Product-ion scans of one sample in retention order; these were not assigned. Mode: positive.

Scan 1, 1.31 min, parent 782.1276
144.0819(1000), 145.0859(120), 161.1080(194), 162.1121(30), 622.0296(216), 623.0248(32)

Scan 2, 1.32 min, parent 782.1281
144.0822(1000), 145.0855(108), 161.1089(201), 622.0272(199), 623.0387(42)

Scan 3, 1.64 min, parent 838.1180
144.0819(188), 217.0987(278), 218.1019(46), 622.0284(1000), 623.0316(156)

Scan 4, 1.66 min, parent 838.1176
144.0825(214), 217.0986(267), 218.1023(36), 622.0291(1000), 623.0325(149)

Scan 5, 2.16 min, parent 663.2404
177.0508(55), 343.1162(1000), 344.1230(176), 353.0796(41), 622.0295(364)

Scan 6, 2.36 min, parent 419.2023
116.0730(52), 128.1068(121), 137.0598(50), 164.1107(155), 194.0876(67), 196.0990(47), 208.1002(109), 226.1111(65), 230.1408(55), 240.1267(225), 258.1348(1000), 259.1321(109), 276.1428(186), 277.1497(62), 307.1653(132), 383.1844(50), 401.1877(63), 419.2028(48)

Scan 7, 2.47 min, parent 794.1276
144.0816(1000), 145.0851(129), 173.1089(997), 174.1119(128), 622.0279(355), 623.0275(59)

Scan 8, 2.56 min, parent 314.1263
86.0995(50), 105.0692(49), 116.0705(39), 132.9801(39), 136.0634(78), 139.0751(50), 149.0120(41), 151.0403(1000), 173.1292(50), 179.0716(218), 181.0809(44), 252.0649(52), 270.0802(100), 314.1254(88)

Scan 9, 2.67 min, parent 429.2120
70.0652(46), 144.0810(67), 173.0933(87), 186.0744(40), 187.0745(41), 197.1284(53), 203.0511(50), 232.0953(86), 250.1084(131), 268.1196(39), 305.1434(40), 343.1654(38), 373.1772(59), 429.2099(1000)

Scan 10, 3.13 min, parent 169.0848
84.9640(229), 115.0565(820), 116.0326(237), 123.0813(299), 128.0599(352), 140.0511(419), 141.0547(335), 142.0634(269), 146.0621(167), 154.0659(1000), 155.0729(704), 167.0750(400)

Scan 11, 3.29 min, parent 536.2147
136.0633(341), 167.0721(81), 217.0877(85), 229.0880(77), 279.1041(111), 291.1020(62), 307.0982(79), 308.1060(53), 311.1304(67), 319.0998(56), 323.1281(86), 339.1237(145), 351.1263(96), 368.1273(156), 371.1511(91), 383.1500(1000), 384.1555(256), 401.1603(65)

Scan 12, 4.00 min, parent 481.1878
110.0727(100), 137.0610(1000), 167.0716(86), 191.0697(76), 192.0791(82), 210.0888(67), 253.0858(67), 263.0771(76), 265.0891(242), 267.1183(84), 283.1087(65), 285.1138(131), 291.1221(72), 293.1364(65), 293.1729(118), 295.1130(160), 295.1563(83), 297.1134(209)

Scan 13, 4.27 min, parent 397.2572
91.0558(16), 125.0644(24), 135.0840(19), 147.1188(15), 151.0451(15), 167.0766(25), 181.0840(15), 187.1139(22), 209.0798(24), 232.1290(16), 253.0479(15), 277.0804(16), 367.2463(24), 368.2509(16), 379.2464(17), 381.2625(19), 395.2431(46), 397.2572(1000)

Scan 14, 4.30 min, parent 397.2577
97.0702(25), 115.0539(22), 131.0840(24), 133.1006(25), 137.0955(22), 165.0829(28), 179.0729(25), 181.0502(29), 183.0618(23), 209.0813(42), 223.0875(24), 227.1124(23), 237.1099(29), 245.0751(24), 265.0944(24), 367.2455(33), 395.2435(78), 397.2567(1000)

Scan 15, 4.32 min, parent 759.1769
97.0299(42), 311.0815(48), 331.0827(1000), 332.0868(234), 333.0908(37), 507.1154(107), 508.1141(31)

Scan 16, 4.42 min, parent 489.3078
70.0650(122), 86.0984(121), 120.0795(68), 123.0421(45), 137.0565(62), 177.0562(48), 177.0903(42), 181.0862(47), 188.0741(40), 189.0536(39), 199.1811(154), 223.0947(49), 233.1681(70), 263.1407(1000), 264.1421(244), 283.1104(56), 284.0763(39), 309.1118(50)

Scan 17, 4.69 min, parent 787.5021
123.0424(21), 137.0574(29), 191.0722(22), 209.0794(20), 249.0774(20), 254.1478(35), 274.1418(27), 331.0793(22), 336.1700(23), 354.1815(31), 355.1760(20), 367.2116(23), 369.1516(20), 369.2218(23), 371.2161(28), 417.1152(21), 470.2761(22), 787.5022(1000)

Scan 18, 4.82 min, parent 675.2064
209.0805(48), 328.1335(95), 329.0658(208), 330.0711(65), 331.0828(1000), 332.0851(179), 355.0792(39), 373.0963(46), 461.1273(34), 675.2079(67)

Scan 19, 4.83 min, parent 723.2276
153.0201(31), 177.0560(32), 309.1108(31), 310.1194(56), 327.1248(72), 328.1310(174), 329.0677(319), 329.1347(45), 330.0702(94), 331.0829(1000), 332.0877(193), 340.1315(134), 341.1371(45), 358.1429(170), 359.1436(48), 373.0956(102), 675.2050(262), 676.2097(88)

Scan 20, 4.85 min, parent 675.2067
123.0440(32), 191.0726(39), 209.0820(45), 241.0572(34), 310.1209(38), 315.0500(49), 328.1326(98), 329.0674(159), 329.1350(31), 330.0661(52), 331.0836(1000), 332.0868(247), 333.0896(40), 351.2163(109), 373.0944(44), 461.1219(39), 675.2076(88)

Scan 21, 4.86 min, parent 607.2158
137.0602(58), 137.0951(23), 161.0585(21), 167.0717(29), 181.0855(29), 194.0857(22), 197.0807(39), 209.0814(38), 251.1243(23), 331.0776(25), 351.2163(53), 365.1953(30), 395.1146(41), 410.1352(442), 411.1419(170), 428.1489(38), 605.2021(87), 607.2149(1000)

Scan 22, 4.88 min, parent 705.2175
137.0611(139), 310.1202(49), 328.1328(129), 329.0678(281), 329.1355(57), 330.0730(78), 331.0829(1000), 332.0861(134), 340.1342(116), 353.0671(50), 355.0829(242), 356.0870(62), 358.1406(106), 373.0938(60), 491.1353(141), 509.1475(91), 675.2072(116), 676.2165(70)

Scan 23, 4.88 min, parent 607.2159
123.0442(57), 136.0616(54), 137.0622(89), 179.0729(92), 191.0717(75), 209.0784(71), 278.0948(49), 295.1010(61), 296.1033(53), 331.0858(91), 335.1796(51), 351.2174(107), 381.1919(55), 397.1279(50), 410.1359(495), 411.1476(115), 605.2009(130), 607.2170(1000)

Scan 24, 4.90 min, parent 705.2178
137.0611(49), 155.0721(49), 183.0658(100), 328.1313(59), 329.0678(208), 330.0739(55), 331.0819(1000), 332.0868(209), 340.1285(37), 355.0846(132), 356.0843(34), 358.1414(45), 373.0930(299), 374.0944(54), 491.1347(75), 509.1447(69), 675.2077(70), 705.2159(35)

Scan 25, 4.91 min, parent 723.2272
328.1315(166), 329.0670(246), 330.0717(56), 331.0831(1000), 332.0863(168), 340.1323(98), 358.1432(102), 373.0928(76), 675.2057(229), 676.2122(105), 677.2150(33)

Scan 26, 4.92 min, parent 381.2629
110.0605(87), 141.0905(73), 153.0571(94), 163.0752(78), 166.0514(223), 177.0857(73), 179.1066(82), 180.1786(78), 198.1280(72), 209.0809(196), 222.1147(357), 223.1166(100), 253.1038(75), 321.2071(129), 323.1471(95), 349.2328(78), 379.2484(518), 381.2611(1000)

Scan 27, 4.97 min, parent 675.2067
155.1057(30), 195.1398(34), 213.1477(35), 275.2011(83), 293.2145(50), 295.2299(39), 328.1323(46), 329.0657(64), 331.0830(1000), 332.0852(186), 351.2152(575), 352.2168(44), 373.0932(32), 675.2128(33)

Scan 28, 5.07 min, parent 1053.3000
331.0831(892), 332.0854(153), 527.1552(1000), 528.1587(290), 529.1609(57)

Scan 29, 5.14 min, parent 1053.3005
331.0830(1000), 332.0860(188), 333.0885(34), 527.1558(649), 528.1586(193), 529.1619(38)

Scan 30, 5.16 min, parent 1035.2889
162.0681(77), 329.0667(563), 330.0726(150), 331.0821(1000), 332.0870(155), 369.1957(72), 373.1899(68), 375.2123(418), 376.2180(93), 387.2058(87), 388.2156(74), 479.1347(113), 509.1458(177), 527.1556(487), 528.1590(154), 700.4412(127), 701.4432(170), 705.2162(66)

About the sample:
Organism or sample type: Zea mays
MS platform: maXis
Preparation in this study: Foodomics extraction protocol for silage samples; LC-MS on a maXis QTOF instrument.
Sample: treatment: after ensiling; material: corn silage
Dataset: Corn silage samples 2017-2018
Tags: silage, fermented
